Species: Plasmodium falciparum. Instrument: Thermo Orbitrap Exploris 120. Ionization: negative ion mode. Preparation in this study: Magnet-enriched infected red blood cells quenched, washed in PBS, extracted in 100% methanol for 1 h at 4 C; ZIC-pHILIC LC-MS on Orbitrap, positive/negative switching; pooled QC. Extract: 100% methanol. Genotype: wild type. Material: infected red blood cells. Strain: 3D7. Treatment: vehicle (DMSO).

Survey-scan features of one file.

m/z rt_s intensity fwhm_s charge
740.524 157 4.6e5 45 1
277.145 157 1.6e5 24 -
298.190 157 8.8e4 6 -
742.540 158 5.6e5 60 -
509.288 158 4.2e5 27 -
196.984 158 1.9e5 31 -
255.224 158 1.5e5 7 -
340.203 158 1.2e5 23 -
697.481 158 1.0e5 12 -
689.496 158 9.9e4 34 -
185.106 158 9.8e4 7 -
507.272 158 7.6e4 25 -
701.513 158 6.6e4 54 -
250.153 158 6.4e4 8 -
183.103 158 6.4e4 6 -
280.236 159 4.6e5 33 -
764.507 159 2.9e5 29 -
765.529 159 2.6e5 30 -
242.221 159 1.6e5 26 -
671.466 159 1.3e5 29 -
722.513 159 1.2e5 32 -
251.202 159 7.9e4 25 -
824.551 159 6.9e4 26 -
867.559 160 2.0e5 32 -
767.544 160 1.6e5 20 -
739.514 160 1.5e5 17 -
353.200 160 1.5e5 29 -
812.509 160 6.4e4 15 -
864.542 160 6.3e4 17 -
311.296 161 8.0e5 33 -
305.249 161 3.0e5 30 -
254.221 161 3.0e5 28 -
512.307 161 2.0e5 28 -
225.186 161 2.0e5 25 -
718.530 161 1.6e5 27 -
255.242 161 1.4e5 26 -
802.581 161 9.1e4 7 -
313.165 161 8.7e4 8 -
153.992 161 8.3e4 28 -
199.134 161 8.0e4 28 -
